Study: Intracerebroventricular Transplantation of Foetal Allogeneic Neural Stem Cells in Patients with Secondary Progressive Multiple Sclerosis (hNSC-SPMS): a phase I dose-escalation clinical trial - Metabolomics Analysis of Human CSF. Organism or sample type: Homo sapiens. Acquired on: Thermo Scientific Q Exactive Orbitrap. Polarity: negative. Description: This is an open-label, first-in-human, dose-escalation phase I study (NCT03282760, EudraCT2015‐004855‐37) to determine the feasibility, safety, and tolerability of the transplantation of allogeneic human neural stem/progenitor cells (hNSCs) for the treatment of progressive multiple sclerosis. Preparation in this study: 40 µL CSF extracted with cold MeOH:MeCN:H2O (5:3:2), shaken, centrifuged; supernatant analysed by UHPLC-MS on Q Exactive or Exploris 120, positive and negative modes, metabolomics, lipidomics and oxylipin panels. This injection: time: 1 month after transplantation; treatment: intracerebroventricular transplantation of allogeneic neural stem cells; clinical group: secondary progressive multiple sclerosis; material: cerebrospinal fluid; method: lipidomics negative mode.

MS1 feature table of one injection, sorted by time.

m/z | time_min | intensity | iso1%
202.1081 | 4.62 | 1.0e4 | -
747.1367 | 4.62 | 9.0e3 | -
257.8194 | 4.62 | 8.9e3 | -
330.2919 | 4.62 | 8.4e3 | -
412.1619 | 4.63 | 4.4e4 | -
187.0457 | 4.63 | 1.1e4 | -
173.9887 | 4.63 | 8.2e3 | -
669.1211 | 4.63 | 8.0e3 | -
453.2715 | 4.63 | 7.4e3 | -
299.2593 | 4.64 | 1.8e4 | -
177.0168 | 4.64 | 7.9e3 | -
353.2005 | 4.64 | 7.3e3 | -
279.0396 | 4.64 | 1.4e4 | -
503.2022 | 4.64 | 1.3e4 | -
199.0973 | 4.64 | 1.1e4 | -
228.1110 | 4.64 | 9.7e3 | -
197.9297 | 4.64 | 9.2e3 | -
339.3271 | 4.64 | 9.2e3 | -
787.6741 | 4.64 | 8.9e3 | -
284.1620 | 4.64 | 8.2e3 | -
215.0926 | 4.64 | 7.8e3 | -
181.0534 | 4.65 | 1.5e4 | -
241.1194 | 4.65 | 9.5e3 | -
171.0768 | 4.65 | 9.1e3 | -
615.2970 | 4.65 | 8.6e3 | -
243.1603 | 4.65 | 7.7e3 | -
155.0705 | 4.65 | 7.5e3 | -
213.1130 | 4.65 | 7.2e3 | -
285.2074 | 4.65 | 6.9e3 | -
142.0499 | 4.65 | 6.9e3 | -
702.3369 | 4.66 | 9.5e3 | -
191.0820 | 4.66 | 9.3e3 | -
505.0517 | 4.66 | 8.1e3 | -
161.9127 | 4.66 | 8.0e3 | -
237.1245 | 4.66 | 7.9e3 | -
183.1384 | 4.66 | 7.7e3 | -
183.9303 | 4.67 | 2.1e4 | -
397.2449 | 4.67 | 1.4e4 | -
171.0656 | 4.67 | 1.0e4 | -
643.5764 | 4.67 | 8.2e3 | -
